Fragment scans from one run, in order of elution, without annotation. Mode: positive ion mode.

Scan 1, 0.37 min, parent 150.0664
strong (>30%): 128.0245 123.0187 105.0077 86.9979 84.0497 61.0168
medium (5-30%): 146.0372 135.0355 133.0374 118.0387 110.0399 110.0143 104.0569 102.0600 100.0297 96.9928 87.0327 68.9875

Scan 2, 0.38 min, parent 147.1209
strong (>30%): 84.0865 84.0496
medium (5-30%): 107.0535 105.0083 102.0603 100.1169 85.0921 85.0541 61.0186
weak (<5%): 133.0374 104.0599 91.0595 86.9965 86.1005 85.0366 70.0705

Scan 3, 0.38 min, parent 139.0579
strong (>30%): 137.0503 121.0446 95.0660 93.0500 81.0503
medium (5-30%): 123.0603 122.0462 119.0403 110.0401 96.0727 94.0492
weak (<5%): 121.0684 120.0421 105.0512 97.0447 96.0542 82.0491 68.0542

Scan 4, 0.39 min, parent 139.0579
strong (>30%): 137.0496 121.0445 110.0394 95.0654 93.0499 81.0505
medium (5-30%): 123.0593 122.0480 120.0448 119.0391 94.0476 68.0532
weak (<5%): 105.0520 103.0574 91.0608 82.0577 82.0460 66.0375

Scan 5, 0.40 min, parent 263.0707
strong (>30%): 173.0332 155.0254 147.0199 132.1068 122.0770 119.0236 86.1015
medium (5-30%): 190.9940 189.0358 185.0369 149.0337 143.0224 131.0240 130.0901 129.0078 110.0770 101.0129 84.0869

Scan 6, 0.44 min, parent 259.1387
strong (>30%): 213.1276 195.1168 84.0864
medium (5-30%): 254.0584 170.0851 168.1083 149.0336 147.0807 142.0548 131.0223 130.0895 130.0546 129.1077 114.0596 110.0773 86.1013 84.0493 70.0706

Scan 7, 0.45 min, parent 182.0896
strong (>30%): 136.0802 123.0486 119.0538 95.0541 91.0593
medium (5-30%): 147.0494 137.0842 118.0693 107.0538 105.0500 92.0629
weak (<5%): 149.0337 148.0453 131.0240 124.0521 120.0572 109.0692 77.0437

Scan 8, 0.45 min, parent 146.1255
strong (>30%): 100.1167 85.0942 84.0864 84.0504
medium (5-30%): 144.1071 107.0550 91.0589 86.1016 72.0857
weak (<5%): 128.0546 117.0623 105.0480 95.0572 77.0451 70.0706

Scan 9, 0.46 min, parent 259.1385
strong (>30%): 213.1284 195.1171 86.1010 84.0860
medium (5-30%): 231.0371 213.0264 187.1107 177.0285 170.0842 168.1056 149.0344 142.0548 131.0230 130.0917 130.0556 129.1074 113.0126 84.0490

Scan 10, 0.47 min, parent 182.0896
strong (>30%): 136.0805 123.0489 119.0539 95.0541 91.0595
medium (5-30%): 147.0484 137.0840 131.0229 118.0697 107.0542 105.0494 92.0624
weak (<5%): 149.0340 135.0950 120.0586 103.0591 96.0571 77.0455

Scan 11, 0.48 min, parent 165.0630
strong (>30%): 123.0483 119.0534 105.0498 95.0548 91.0591
medium (5-30%): 159.0379 149.0509 132.0479 124.0541 120.0864 119.0255 106.0518 104.0544 103.0592 96.0559 84.9659 84.0857 77.0443

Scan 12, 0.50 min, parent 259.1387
strong (>30%): 213.1268 195.1174 84.0864
medium (5-30%): 231.0377 214.1288 196.1203 170.0857 168.1057 149.0334 142.0547 132.1057 131.0236 130.0912 130.0543 86.1013 84.0500
weak (<5%): 254.0589 113.0124

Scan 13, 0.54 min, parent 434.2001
strong (>30%): 392.1824 224.0866 201.0741 169.1008 147.1174 127.0913 86.1009
medium (5-30%): 374.1677 337.1719 323.1587 319.1591 306.1324 272.1469 257.1991 240.1720 183.1180 170.0962 130.0539

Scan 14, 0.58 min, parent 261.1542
strong (>30%): 132.1068 130.0541 86.1014 84.0861
medium (5-30%): 254.0580 215.1436 213.1290 195.1172 173.0341 170.0861 147.0822 130.0914 129.1053 119.0231 114.0598 110.0757 102.0590 84.0498

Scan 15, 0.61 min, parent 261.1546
strong (>30%): 254.0562 130.0545 86.1019 84.0858 84.0498
medium (5-30%): 215.1432 213.1250 195.1172 170.0851 168.1077 148.0674 147.1170 147.0167 132.1069 130.0892 129.1073 110.0761 85.0886

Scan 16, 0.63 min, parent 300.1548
strong (>30%): 121.0695
medium (5-30%): 282.1382 254.0583 196.0502 193.1116 184.0673 175.1230 162.0803 156.0777 150.0964 129.1066 116.0746 110.0763 104.1135 86.1025 84.0863 84.0490 70.0713

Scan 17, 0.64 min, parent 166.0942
strong (>30%): 120.0853 103.0591
medium (5-30%): 121.0893 105.0496 104.0605 95.0545 93.0749 91.0594 84.9649
weak (<5%): 160.0440 159.0354 149.0506 133.0568 119.0795 118.0684 107.0541 79.0595 77.0454

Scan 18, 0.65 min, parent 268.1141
strong (>30%): 137.0509 136.0658
medium (5-30%): 266.1901 222.1687 221.1691 152.0604 150.0622 137.1107 130.0901 129.1076 123.0503 120.0850 110.0766 84.0854
weak (<5%): 156.0819 138.0524 119.0393 70.0725

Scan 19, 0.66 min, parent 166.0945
strong (>30%): 120.0854 103.0590
medium (5-30%): 121.0889 105.0495 104.0624 95.0546 93.0747 91.0595
weak (<5%): 119.0774 118.0693 107.0537 79.0596 77.0440

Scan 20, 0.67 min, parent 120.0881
strong (>30%): 105.0494 103.0592 91.0592
medium (5-30%): 120.0841 106.0526 104.0627 102.0514 95.0548 77.0436

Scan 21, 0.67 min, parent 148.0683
strong (>30%): 107.0538 84.0857 84.0498
medium (5-30%): 128.0252 123.0183 121.0686 112.1146 108.0557 105.0501 105.0093 103.0589 95.0543 91.0576 86.9982 85.0525 79.0616 77.0443 72.0869

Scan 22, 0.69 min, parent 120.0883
strong (>30%): 105.0495 103.0593 91.0596 77.0440
medium (5-30%): 120.0856 118.0698 104.0632 102.0513 95.0540 92.0639
weak (<5%): 106.0520 96.0602 93.0632 65.0458

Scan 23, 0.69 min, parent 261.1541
strong (>30%): 130.0540 86.1023 84.0869
medium (5-30%): 254.0581 246.0917 213.1273 195.1162 149.0501 148.0641 147.1184 144.1068 130.0902 129.1066 110.0760 102.0594 87.1055 84.0505 69.0763

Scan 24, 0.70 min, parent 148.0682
strong (>30%): 107.0540 84.0497
medium (5-30%): 108.0586 105.0492 105.0080 103.0590 95.0548 86.9982 84.0857 79.0590 77.0444 72.0873
weak (<5%): 123.0173 112.1151 106.0533 102.0560 85.0505 68.9875

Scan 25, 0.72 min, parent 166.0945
strong (>30%): 120.0855 103.0591
medium (5-30%): 121.0886 105.0497 104.0620 93.0750 91.0594
weak (<5%): 119.0776 107.0545 95.0545 79.0598 77.0441

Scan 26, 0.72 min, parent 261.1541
strong (>30%): 86.1015 84.0868
medium (5-30%): 246.0899 213.1277 195.1174 170.0828 148.0657 147.1161 144.1066 142.0544 136.0799 130.0907 130.0538 129.1069 110.0763 103.0587 102.0596 84.0499

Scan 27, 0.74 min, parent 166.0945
strong (>30%): 120.0855 103.0592
medium (5-30%): 121.0887 105.0497 104.0621 95.0543 93.0750 91.0595
weak (<5%): 119.0775 118.0697 107.0539 79.0601 77.0444

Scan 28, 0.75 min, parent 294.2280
strong (>30%): 206.1213 107.0540
medium (5-30%): 277.1935 250.0233 240.0383 238.0582 236.0427 222.0286 207.1236 196.0514 162.0610 149.0657 120.0852 88.0428 84.0862
weak (<5%): 144.1054 130.0921 110.0771

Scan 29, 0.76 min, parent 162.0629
strong (>30%): 162.0600 144.0517 134.0645 120.0858 116.0543 103.0597 89.0443
medium (5-30%): 160.0797 159.0359 137.0625 133.0569 117.0604 107.0537 105.0532 95.0544 91.0600 79.0599 77.0452

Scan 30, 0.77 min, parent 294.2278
strong (>30%): 206.1217 107.0539
medium (5-30%): 277.1954 264.0389 250.0240 222.0265 207.1255 196.0500 149.0651 120.0856 112.1168 84.0856 72.0868
weak (<5%): 240.0394 238.0606 194.0334 162.0598 88.0436

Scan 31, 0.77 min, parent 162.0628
strong (>30%): 162.0596 144.0549 134.0643 120.0854 116.0541 103.0592 89.0445
medium (5-30%): 159.0355 137.0641 133.0577 132.0496 117.0599 115.0601 107.0544 105.0516 104.0542 91.0576 77.0450

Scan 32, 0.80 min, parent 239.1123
strong (>30%): 136.0803
medium (5-30%): 182.0863 179.0607 165.0594 162.0593 150.0597 147.0482 137.0819 123.0483 120.0860 119.0540 91.0598 84.0853
weak (<5%): 174.0613 147.1191 130.0903 107.0547 86.1034

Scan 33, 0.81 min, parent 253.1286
strong (>30%): 165.0606 136.0803 120.0850
medium (5-30%): 182.0861 147.1171 147.0477 137.0842 137.0494 130.0928 129.1062 123.0491 119.0541 110.0755 95.0541 91.0606 86.1015 84.0865 84.0500

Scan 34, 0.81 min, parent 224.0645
strong (>30%): 162.0594
medium (5-30%): 178.0780 164.0388 163.0649 144.0495 134.0649 116.0538
weak (<5%): 130.0897 107.0536 106.0701

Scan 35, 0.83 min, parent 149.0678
strong (>30%): 107.0538
medium (5-30%): 108.0569 105.0494 103.0596 95.0547 84.0861 84.0505 77.0446
weak (<5%): 121.0700 106.0528 105.0085 100.0808 79.0601 72.0867

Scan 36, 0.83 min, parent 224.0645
strong (>30%): 162.0592
medium (5-30%): 164.0386 163.0628 144.0500 134.0646 116.0545
weak (<5%): 178.0756 107.0533 106.0698 84.0861

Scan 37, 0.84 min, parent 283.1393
strong (>30%): 165.0591 136.0803 120.0864
medium (5-30%): 182.0856 177.0603 174.0963 166.0642 152.0612 147.0492 146.0645 145.0326 137.0845 123.0971 123.0491 119.0540 110.0764 74.0659 72.0863

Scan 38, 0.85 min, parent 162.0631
strong (>30%): 162.0595 134.0647 120.0852 116.0539 107.0540 103.0587 89.0435
medium (5-30%): 144.0538 137.0633 133.0558 117.0584 106.0696 105.0509 104.0551 93.0751 91.0593 79.0603 77.0451

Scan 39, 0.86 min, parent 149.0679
strong (>30%): 107.0543
medium (5-30%): 108.0568 105.0490 103.0596 95.0542 84.0850 84.0491 77.0452
weak (<5%): 121.0691 112.1165 105.0071 104.0609 100.0798 91.0604 79.0609 72.0870

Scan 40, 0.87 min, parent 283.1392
strong (>30%): 182.0856 165.0585 136.0805 123.0485 120.0851
medium (5-30%): 188.0754 177.0578 162.0605 152.0594 147.0488 146.0625 137.0836 130.0909 121.0892 119.0529 110.0766 84.0868 74.0656

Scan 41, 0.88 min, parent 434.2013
strong (>30%): 392.1807 323.1608 201.0734 169.1018 127.0910
medium (5-30%): 417.1648 416.1817 374.1708 306.1342 304.1170 289.1722 272.1458 257.2004 240.1745 235.0609 183.1171 159.0623 151.0916

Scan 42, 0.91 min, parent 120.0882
strong (>30%): 105.0495 103.0591 95.0534 91.0596
medium (5-30%): 120.0850 118.0690 106.0524 104.0618 102.0517 92.0620 77.0443
weak (<5%): 93.0742 78.0481

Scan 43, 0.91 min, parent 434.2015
strong (>30%): 392.1821 323.1597 201.0730 169.1009 127.0914
medium (5-30%): 417.1682 416.1803 374.1702 306.1329 304.1167 289.1733 272.1449 257.1979 240.1749 235.0600 183.1171 159.0622 72.0864

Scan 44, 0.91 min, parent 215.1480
strong (>30%): 116.0752 72.0869 70.0718
medium (5-30%): 130.0690 110.0758 84.0875
weak (<5%): 125.0768 72.0677

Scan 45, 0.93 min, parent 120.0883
strong (>30%): 105.0494 103.0588 95.0541 91.0593
medium (5-30%): 120.0845 118.0695 106.0529 104.0623 77.0434
weak (<5%): 102.0511 93.0753 92.0621 78.0489 65.0456

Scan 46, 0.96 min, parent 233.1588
strong (>30%): 132.1066 86.1014 74.0655
medium (5-30%): 187.1472 186.0821 169.1369 142.1290 132.0174 130.0899 120.0861 110.0758 101.0731 84.0858 84.0497 75.0709 72.0873 70.0690
weak (<5%): 132.0831

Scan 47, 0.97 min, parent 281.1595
strong (>30%): 120.0857
medium (5-30%): 236.1895 235.1828 219.1912 165.0597 151.1276 146.0668 136.0804 121.0894 110.0752 103.0592 72.0867
weak (<5%): 156.0829 147.0488 129.1075 123.0487 119.0547 84.0862

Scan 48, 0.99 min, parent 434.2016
strong (>30%): 392.1797 323.1601 201.0732 169.1014 127.0910
medium (5-30%): 417.1656 416.1789 374.1696 306.1338 289.1732 272.1471 257.2009 240.1741 235.0613 183.1167 170.1040 159.0624 151.0905

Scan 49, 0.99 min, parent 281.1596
strong (>30%): 235.1848 136.0804 120.0854
medium (5-30%): 236.1868 219.1912 182.0826 165.0577 151.1270 147.0492 146.0645 130.0896 121.0863 110.0743 103.0596 86.1009 84.0867 72.0862 70.0707

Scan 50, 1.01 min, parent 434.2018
strong (>30%): 392.1805 323.1609 201.0733 169.1011 127.0913
medium (5-30%): 417.1704 416.1811 374.1702 306.1332 304.1188 289.1726 272.1463 257.2002 240.1741 235.0601 183.1173 159.0633 72.0869

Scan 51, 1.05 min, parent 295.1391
strong (>30%): 120.0854
medium (5-30%): 293.1537 206.1214 166.0707 162.0605 136.0834 130.0900 130.0527 129.1064 121.0874 114.0680 110.0738 103.0588 93.0767 86.1011 84.0883 84.0503
weak (<5%): 152.0626

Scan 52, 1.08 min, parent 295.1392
strong (>30%): 120.0849
medium (5-30%): 293.1494 206.1231 148.0491 130.0915 130.0587 121.0872 103.0592 84.0870
weak (<5%): 207.1239 166.0732 149.0682 147.0490 144.0879 136.0820 136.0467 129.1064 86.1009

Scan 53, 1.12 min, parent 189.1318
strong (>30%): 86.1017
medium (5-30%): 132.1075 130.0898 128.0536 84.0855
weak (<5%): 146.0666 118.0700 112.0272 87.1039

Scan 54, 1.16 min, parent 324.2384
strong (>30%): 236.1328 137.0648
medium (5-30%): 308.2058 307.2029 250.1503 237.1332 179.0750 137.0295 136.0778 132.0841 112.1171 110.0759 100.0817 86.1013 84.0864 84.0511 72.0868
weak (<5%): 138.0675

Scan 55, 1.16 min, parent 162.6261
strong (>30%): 137.0639 122.0414
medium (5-30%): 138.0678 94.0464
weak (<5%): 144.0494 134.0655 120.0855 116.0545 112.1143 103.0582 100.0792 95.0533 91.0603 84.0846 79.0620 72.0858

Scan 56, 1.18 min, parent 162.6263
strong (>30%): 137.0641 122.0413
medium (5-30%): 138.0676 95.0517 94.0456 84.0860
weak (<5%): 144.0498 134.0646 128.0538 123.0473 120.0875 105.0491 103.0586 89.0455 72.0866 66.0535

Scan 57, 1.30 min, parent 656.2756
strong (>30%): 330.1714 258.1127 182.0848 181.0668
medium (5-30%): 515.2069 306.0979 259.1108 239.1080 213.0904 212.1070 211.1081 200.0963 199.0762 195.0813 185.1031 172.0397 153.0712 138.0604

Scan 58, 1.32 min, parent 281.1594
strong (>30%): 136.0796
medium (5-30%): 188.0730 182.0842 165.0581 150.0826 147.0479 146.0649 137.0811 132.0824 130.0685 123.0848 123.0490 119.0545 116.0754 91.0580 84.0863 72.0866 70.0697

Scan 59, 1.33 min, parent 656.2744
strong (>30%): 330.1681 258.1127 182.0863 181.0637
medium (5-30%): 331.1768 306.0995 298.1420 271.1329 259.1170 239.1049 212.1082 211.1101 199.0761 195.0801 171.0796 155.0839 153.0698 126.0588

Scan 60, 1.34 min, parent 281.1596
strong (>30%): 136.0801
medium (5-30%): 188.0752 182.0849 165.0591 147.0482 146.0639 137.0834 123.0491 119.0535 116.0759 110.0756 91.0589 84.0861 72.0871
weak (<5%): 150.0838 144.0835 120.0853 118.0682

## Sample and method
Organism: Mus musculus
Instrument: impact
Latitude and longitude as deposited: 32.84 N, 117.26 W
Infection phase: post
Extract: 50% methanol
Treatment: uninfected control
Material: feces
Health: healthy
Method: LC-MS C18 positive ESI, maXis Impact
Time: day 49 post-infection
